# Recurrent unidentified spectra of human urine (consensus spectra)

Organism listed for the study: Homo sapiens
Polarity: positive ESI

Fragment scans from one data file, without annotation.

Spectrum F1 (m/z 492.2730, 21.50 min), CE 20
492.2708 1000; 474.2599 144; 301.8764 43; 430.4497 28; 379.1841 28; 191.0189 27; 297.1115 27; 332.7832 26; 409.9399 26; 104.0437 23; 164.0921 20; 95.0294 20; 322.3895 17; 60.0873 15

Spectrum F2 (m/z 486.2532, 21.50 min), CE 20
486.2540 1000; 385.2036 12; 439.8436 9

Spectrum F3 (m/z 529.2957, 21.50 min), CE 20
506.2794 1000; 529.2955 340; 353.2014 107; 488.2679 90; 524.2899 42; 394.2265 39; 371.2105 37; 520.2943 31; 353.2314 23

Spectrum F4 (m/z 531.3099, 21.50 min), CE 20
531.3099 1000; 309.2065 94; 164.0372 41; 355.1873 33; 490.2479 25; 354.2643 22; 178.2292 19; 422.8495 17; 440.2552 17; 359.2599 16; 216.8809 16; 209.9750 16; 176.9186 16; 460.7845 16; 181.0046 16; 120.9740 15; 113.0678 15; 420.0845 14; 503.1335 14; 99.0672 13; 179.2044 10; 89.0597 9

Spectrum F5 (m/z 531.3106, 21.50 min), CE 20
531.3086 1000; 309.2057 110; 355.1869 99; 180.1665 45; 417.7743 44; 228.8258 43; 148.9009 41; 446.2415 41; 117.1358 39; 350.2526 35; 354.4312 30; 293.0997 25; 310.9844 22

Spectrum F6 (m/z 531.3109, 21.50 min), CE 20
531.3095 1000; 309.2055 58; 355.1881 29; 137.9003 23; 168.8524 23; 114.0258 22; 473.4794 22; 491.1304 20; 410.3636 20; 257.7477 20; 164.2052 15; 352.9139 13

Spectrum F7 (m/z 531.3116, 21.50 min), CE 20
531.3110 1000; 309.2072 113; 247.9028 24; 115.8864 23; 460.1221 22; 188.2189 22; 457.8341 21; 229.7743 14; 147.0771 13; 89.0940 13

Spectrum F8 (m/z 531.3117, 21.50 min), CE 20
531.3109 1000; 309.2065 74; 178.2250 45; 406.2215 36; 242.9713 29; 217.9265 28; 73.0547 28; 408.3616 26; 291.7347 26; 412.3163 25; 411.4371 25; 90.9767 25; 250.7920 25; 350.9520 24; 469.1151 24; 328.0323 21; 84.0610 17; 515.9686 17; 76.0898 15

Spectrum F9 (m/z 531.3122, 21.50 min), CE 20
531.3107 1000; 309.2069 99; 164.0382 28; 299.1375 25; 383.1524 24; 125.0532 24; 147.1188 24; 459.7232 22; 313.9272 22; 354.8852 21; 198.0128 21; 89.0933 15; 106.8655 14

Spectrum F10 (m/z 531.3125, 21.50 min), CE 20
531.3108 1000; 309.2070 105; 203.1015 32; 362.2112 29; 326.0760 29; 466.9435 29; 349.9040 29; 199.2094 28; 177.9728 28; 199.0599 27; 373.9906 26; 115.8367 26; 318.2265 25; 215.1162 21; 178.9996 19; 100.1363 17; 85.9834 16

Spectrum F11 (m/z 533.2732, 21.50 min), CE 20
357.2409 1000; 533.2729 347; 178.2281 146; 357.2815 139; 357.2026 119; 199.0218 60; 356.2795 56; 205.7623 42; 336.4183 41; 398.2659 40; 162.8862 40; 145.8873 39; 519.1461 38; 517.4586 38; 68.8874 37; 257.1452 37; 181.9068 23; 498.2247 21; 51.0331 21

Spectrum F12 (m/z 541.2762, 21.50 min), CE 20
541.2748 1000; 505.2262 52; 457.1826 49; 523.1910 38; 365.2290 34; 365.2673 33; 523.2346 26; 139.1115 24; 383.1512 23; 162.1123 22; 377.7225 21; 305.8809 21; 63.0250 20; 412.9812 20; 450.5052 20; 493.8434 20; 405.1399 19; 199.0211 19; 293.7429 18; 390.1481 18; 518.3438 17

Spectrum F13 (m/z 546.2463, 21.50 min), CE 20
523.2343 1000; 505.2235 377; 486.2530 321; 504.2635 245; 178.2274 137; 546.2474 60; 479.2437 59; 133.0861 51; 461.2351 48; 487.2144 47; 172.8433 40; 413.2146 39; 397.2980 37; 89.0593 36; 198.0714 36; 236.1257 36; 131.9985 36; 91.0459 35; 268.9519 34; 213.1434 34; 379.1266 34; 73.9717 33; 304.1202 33; 66.0714 26; 52.0519 21; 76.9875 20

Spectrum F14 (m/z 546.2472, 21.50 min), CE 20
523.2347 1000; 486.2523 362; 504.2640 342; 505.2249 318; 546.2485 67; 479.2437 66; 461.2335 57; 505.2676 47; 384.1588 36; 528.2385 35; 89.0598 34; 459.7105 29; 326.3818 28; 213.9134 27; 413.2128 24

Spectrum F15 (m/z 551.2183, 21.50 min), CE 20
551.2162 1000; 357.2785 349; 523.2208 288; 505.2102 270; 477.2146 236; 279.0023 163; 260.9918 148; 232.9969 127; 541.2325 76; 355.2626 75; 495.2672 67; 375.2864 65; 375.2523 56; 178.2146 55; 375.2142 55; 214.9862 54; 222.2547 50; 375.1559 48; 531.7391 45; 307.8736 44; 116.9102 43; 184.8121 40; 357.0364 39; 76.0543 31; 54.9163 27

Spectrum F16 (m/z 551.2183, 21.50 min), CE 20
551.2158 1000; 523.2211 367; 505.2118 225; 279.0023 201; 477.2162 198; 260.9913 186; 232.9973 153; 357.2789 104; 541.2305 78; 463.1999 75; 375.2496 47; 445.1914 42; 190.9856 41; 459.2038 40; 431.9510 31; 375.1844 31; 209.8263 31; 259.8187 31; 302.0176 30; 452.9459 29; 62.9347 29; 164.9301 28; 230.9605 19; 529.3402 17; 89.0594 17; 86.8740 17

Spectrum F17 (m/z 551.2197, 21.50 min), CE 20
551.2174 1000; 523.2208 311; 178.2277 208; 260.9922 154; 505.2119 151; 279.0029 146; 357.2803 133; 477.2180 92; 232.9977 74; 272.8761 64; 213.0663 59; 107.0208 57; 236.1636 55; 107.1044 53; 439.8650 53; 366.0451 52; 258.7095 52; 417.1075 51; 175.1488 51; 433.3444 50; 398.6683 45; 67.0735 34; 59.0575 30; 81.1031 30

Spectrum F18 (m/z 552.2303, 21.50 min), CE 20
552.2301 1000; 454.2633 735; 472.2738 583; 495.2910 63; 511.2260 40; 177.1118 36; 449.3837 36; 488.2422 36; 133.0858 33; 452.2483 31; 221.1380 28; 471.5717 28; 346.2591 28; 537.9899 28; 308.0338 28; 194.2353 27; 164.1435 27; 179.1909 26; 275.7528 25; 433.8400 17; 62.0694 16; 291.2221 16; 89.1080 15

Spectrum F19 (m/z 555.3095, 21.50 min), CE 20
555.3099 1000; 333.2065 88; 130.0861 32; 378.2646 27; 379.2457 26; 164.0375 21; 177.1120 20; 379.1559 15; 133.0855 14; 203.1790 13; 438.9684 13; 537.1647 13; 379.2816 13; 522.9324 13; 477.4987 12; 120.0269 12; 100.0401 12; 172.9088 12; 522.1709 12; 523.3870 11; 452.9403 11; 511.2269 11; 316.0725 11; 103.1106 7

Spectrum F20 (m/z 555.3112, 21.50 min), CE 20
343.2639 1000; 555.3113 957; 325.2530 203; 361.2744 202; 379.2827 97; 333.2057 91; 379.2183 80; 379.2460 74; 441.6552 65; 495.2245 63; 256.7478 60; 293.2962 59; 459.2423 56; 473.8794 55; 400.4836 54; 385.9855 53; 169.1877 53; 168.7970 53; 55.0513 52; 478.1416 50; 167.0464 50; 404.4826 49; 291.0145 48

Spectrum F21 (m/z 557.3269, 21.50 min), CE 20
557.3262 1000; 381.1264 204; 459.1902 92; 399.1376 82; 130.0501 82; 381.2288 60; 406.9906 53; 381.2020 51; 521.1288 50; 95.9440 49; 167.9211 48; 308.1391 47; 125.8318 46; 93.9513 45; 141.0172 45; 262.0025 45; 296.8138 45; 388.4438 44; 325.3160 43; 184.1934 41; 442.7593 39; 87.9743 28; 63.9499 27; 291.1524 26; 132.8374 24

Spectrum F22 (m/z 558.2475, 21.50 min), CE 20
142.9387 1000; 438.2980 443; 89.0598 70; 460.2812 66; 133.0853 48; 383.3721 45; 263.9440 42; 445.5045 39; 425.8936 39; 314.7653 36; 251.0030 36; 514.4831 35; 479.5471 35; 276.7989 34; 329.6805 27; 336.7863 27; 421.6671 26

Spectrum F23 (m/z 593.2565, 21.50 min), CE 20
552.2304 1000; 570.2408 458; 593.2578 376; 472.2737 299; 454.2639 136; 495.2899 113; 89.0597 76; 495.2220 60; 133.0858 44; 544.7238 42; 418.4138 41; 475.8946 41; 576.2489 38; 246.7755 37; 104.8464 36; 185.8606 32; 92.9612 32; 392.8892 30; 157.9670 29; 90.9938 28; 349.9696 26; 159.9673 26; 384.0773 25; 191.7855 25; 213.8618 20

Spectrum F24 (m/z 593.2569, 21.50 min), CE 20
552.2301 1000; 570.2411 258; 454.2631 235; 472.2734 170; 495.2215 62; 89.0596 53; 593.2557 45; 133.0858 44; 355.0685 42; 495.2906 35; 584.2755 28; 84.1153 27; 177.1127 26; 488.6655 25; 154.9049 25; 81.1056 24; 305.2831 24; 78.0704 24; 76.8973 24; 302.0609 23; 313.8728 23; 72.9366 23

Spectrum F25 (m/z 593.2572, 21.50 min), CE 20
552.2306 1000; 570.2416 299; 472.2738 218; 454.2643 161; 355.0694 51; 593.2555 51; 495.2188 50; 552.1804 32; 197.0725 29; 368.2639 27; 349.7927 27; 142.1384 22; 150.8880 20

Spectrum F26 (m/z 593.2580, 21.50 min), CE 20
552.2313 1000; 570.2422 224; 454.2630 201; 472.2753 153; 89.0599 54; 593.2596 47; 355.8294 42; 140.9172 41; 166.0473 39; 165.1764 39; 60.0754 39; 462.6873 38; 176.8620 38; 185.7759 38; 133.0857 38; 378.0935 36; 525.3403 36; 53.9454 26; 122.1585 22; 468.5302 21; 103.8815 21

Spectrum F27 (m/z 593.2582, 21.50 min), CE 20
552.2315 1000; 570.2408 226; 454.2639 197; 472.2731 189; 593.2573 47; 89.0599 38; 112.8493 33; 63.0524 32; 512.7378 32; 392.7545 31; 140.0160 29; 468.5010 28; 205.1776 28; 585.8541 22

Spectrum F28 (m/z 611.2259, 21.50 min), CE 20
472.2361 1000; 570.2037 70; 552.2318 58; 490.2482 36; 356.0706 35; 588.2145 31; 89.0597 31; 454.2621 28; 355.0702 24; 177.1120 22; 534.0802 20; 456.2036 20

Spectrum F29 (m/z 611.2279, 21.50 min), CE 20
472.2359 1000; 570.2036 69; 552.2302 69; 356.0707 57; 490.2460 56; 355.0703 43; 89.0596 42; 513.2620 31; 417.3204 27; 133.0858 23; 456.2026 23; 403.9496 21

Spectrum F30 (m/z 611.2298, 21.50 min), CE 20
472.2360 1000; 552.2317 113; 570.2026 106; 356.0705 68; 133.0859 36; 490.2469 35; 456.2040 33; 513.2621 31; 570.2470 30; 355.0705 29; 564.5213 28; 426.2291 25; 501.4046 25; 257.7931 24; 560.0668 24; 428.2466 23; 511.3246 21

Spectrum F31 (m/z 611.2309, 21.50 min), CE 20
472.2365 1000; 570.2004 78; 513.2630 52; 490.2476 49; 178.2279 38; 588.2132 34; 417.3214 33; 355.0709 29; 456.2067 26; 552.2279 25; 488.2437 20

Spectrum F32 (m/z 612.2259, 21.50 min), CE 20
473.2362 1000; 491.2462 350; 571.2021 316; 472.2361 59; 552.2306 58; 429.2451 38; 325.2197 37; 514.2610 36; 589.2127 34; 474.2336 34; 117.0971 30; 177.8745 30; 595.3179 29; 103.8610 29; 209.9373 28; 495.4962 24; 578.9292 21

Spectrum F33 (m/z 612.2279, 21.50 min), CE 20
473.2357 1000; 571.2019 394; 491.2441 333; 552.2299 130; 472.2346 53; 514.2604 40; 357.0668 35; 355.0693 33; 357.2785 31; 570.2405 30; 457.2059 28; 454.2641 27; 89.0598 21; 514.2988 21

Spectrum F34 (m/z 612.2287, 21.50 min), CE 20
473.2364 1000; 571.2018 341; 491.2451 264; 552.2303 73; 472.2358 52; 514.2609 48; 589.2172 39; 514.2990 38; 472.2754 38; 221.8103 32; 89.0598 30; 521.0874 29; 313.2193 28; 217.7500 28; 357.0706 28; 356.0707 27; 599.4716 27; 358.8855 26; 299.7021 26; 151.8066 25; 610.4931 24; 399.2151 23; 298.9149 23

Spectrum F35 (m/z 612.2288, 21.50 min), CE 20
473.2362 1000; 491.2448 348; 571.2016 339; 472.2350 53; 552.2332 43; 514.2616 42; 133.0863 39; 354.9278 34; 233.8416 32; 73.9942 32; 141.9402 31; 519.0424 31; 357.4202 30; 385.9947 29; 188.8511 25; 323.0122 22; 465.4579 21

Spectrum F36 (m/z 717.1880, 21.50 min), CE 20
717.1883 1000; 644.1621 104; 302.7235 75; 620.9770 74; 129.9240 73; 643.7054 73; 251.0440 72; 576.2538 69; 549.0232 64; 710.0132 60; 429.9318 48

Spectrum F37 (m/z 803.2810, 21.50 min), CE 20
421.1177 1000; 361.0963 799; 403.1071 174; 439.1283 142; 477.1081 141; 379.1063 104; 421.1531 98; 439.1642 90; 363.1117 84; 495.1190 64; 527.2847 54; 312.3310 48; 571.3455 48; 394.8842 47; 536.4292 47; 717.6638 46; 231.8480 46; 287.3377 46; 202.9669 46; 472.7092 46; 350.7212 44; 475.8047 44; 376.2206 44; 554.1489 43; 679.2226 43; 77.0207 43; 163.2008 43; 59.9130 27

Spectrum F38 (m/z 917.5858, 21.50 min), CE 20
470.2881 1000; 475.0548 55; 498.6008 55; 652.2986 54; 214.0251 51; 373.7925 49; 242.0114 47; 520.5311 46; 433.3095 46; 777.9450 44; 68.0856 44

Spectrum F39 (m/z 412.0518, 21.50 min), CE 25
180.0475 1000; 178.0319 820; 196.0425 698; 168.0475 414; 170.0632 171; 150.0369 163; 220.0426 110; 314.0846 106; 194.0268 98; 152.0526 94; 209.1171 79; 296.0739 72; 181.0512 66; 369.1445 63; 210.1205 63; 394.0417 62; 412.0523 56; 211.1227 55; 179.0356 50; 286.0897 47; 333.1307 46; 197.0462 42; 366.0468 39; 124.0213 35; 237.1460 34; 117.0570 32; 169.0509 26; 161.1322 24

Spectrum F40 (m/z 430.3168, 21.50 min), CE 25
430.3182 1000; 85.0286 92; 191.1798 71; 389.1633 69; 360.0494 48; 132.0896 48; 216.8947 48; 126.9598 47; 234.8120 41; 290.1814 40; 59.0169 26

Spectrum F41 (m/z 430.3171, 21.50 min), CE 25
430.3177 1000; 353.2332 89; 209.1908 61; 309.2576 50; 299.6817 50; 167.1636 48; 191.1802 47; 132.1040 47; 66.0768 41; 217.1785 35; 299.1987 31

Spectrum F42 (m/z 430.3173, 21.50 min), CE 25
430.3177 1000; 178.2265 124; 85.0288 72; 353.2333 53; 135.1172 49; 266.1394 48; 305.8496 46; 211.0506 46; 66.0829 44; 389.1610 43; 117.9685 43; 173.2196 43; 251.7392 39

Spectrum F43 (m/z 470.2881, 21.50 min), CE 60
470.2877 1000; 98.0213 306; 395.2548 207; 413.2662 202; 394.2704 75; 383.0894 56; 244.9028 55; 365.1165 54; 436.8416 54; 160.9987 53; 190.9845 53; 449.7776 52; 227.7414 51; 161.0614 49; 198.0632 43; 115.1196 41

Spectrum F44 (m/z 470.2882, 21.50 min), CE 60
470.2876 1000; 98.0215 275; 395.2550 219; 413.2667 143; 84.9597 43; 457.5010 42; 175.0625 41; 149.0232 41; 62.0035 40; 201.0177 39; 114.0657 38; 394.2710 38; 466.4230 38; 71.0969 37; 341.7505 36; 383.0590 33; 381.7461 33; 393.8728 21; 230.8284 20

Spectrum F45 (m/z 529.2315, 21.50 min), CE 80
56.9649 1000; 199.0642 520; 146.9964 263; 217.0746 240; 241.0746 216; 185.0482 190; 171.0327 176; 128.9858 167; 223.0637 164; 115.9783 141; 213.0793 118; 229.0740 109; 203.0592 108; 133.0170 88; 335.1891 81; 141.0221 80; 115.0064 78; 161.0119 77; 197.0480 76; 97.9673 75; 133.9885 74; 259.0850 74; 187.0639 73; 181.0533 69; 153.0221 68; 110.9752 68; 319.1941 67; 155.0376 66

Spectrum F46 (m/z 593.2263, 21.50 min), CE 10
402.1443 1000; 426.7384 29; 273.9852 26; 73.0389 25; 358.3975 25; 279.2538 23; 155.9469 23; 593.2274 23; 314.1260 23; 467.1063 23; 408.4759 23; 204.9162 21; 196.8775 21; 155.1881 21

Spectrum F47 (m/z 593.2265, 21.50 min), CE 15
402.1445 1000; 314.1275 337; 393.1391 90; 335.1447 56; 422.6561 56; 241.9272 53; 365.1584 53; 304.2476 50; 520.1892 49; 490.2654 48; 194.1968 48; 369.3001 48; 125.0124 47; 434.8981 47; 571.7813 44; 414.8593 44; 536.6854 43; 54.9638 29; 60.0407 27

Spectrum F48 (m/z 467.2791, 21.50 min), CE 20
467.2789 1000; 458.2741 239; 291.1935 128; 458.7754 116; 449.2688 61; 421.2315 48; 449.7691 45; 448.3068 31; 361.0956 26; 178.2294 23; 235.9318 20; 123.9318 19; 83.0699 19; 304.3661 19; 236.8911 19; 50.9505 19; 148.0575 19; 218.7973 18; 121.8914 18; 63.0420 17; 110.9026 12; 218.1571 10; 158.9039 10; 67.9643 10; 327.1529 10

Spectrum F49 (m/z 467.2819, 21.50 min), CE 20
467.2796 1000; 458.2754 248; 458.7758 119; 291.1941 112; 449.2680 47; 449.7696 46; 176.9932 26; 118.8416 17

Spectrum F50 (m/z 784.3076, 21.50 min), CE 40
161.1327 1000; 361.0964 287; 421.1177 89; 305.1066 66; 162.1363 63; 287.0958 46; 363.1117 46; 403.1068 40; 281.1062 35; 299.1172 32; 379.1068 30; 362.0989 30; 317.1060 30; 119.0858 27

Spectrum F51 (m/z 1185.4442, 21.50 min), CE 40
361.0965 1000; 305.1065 763; 287.0960 593; 281.1065 321; 299.1170 245; 363.1120 137; 317.1066 129; 237.1167 111; 161.1330 111; 323.1172 106; 403.1080 90; 321.1008 80; 219.1059 72; 277.1112 71; 98.9756 70; 359.1172 67; 379.1065 67; 116.9863 54; 333.1005 52; 328.1227 51; 263.0964 50; 373.0963 49; 259.1008 48; 214.9866 43; 421.1178 42; 347.1172 38; 375.1117 34; 319.0851 33
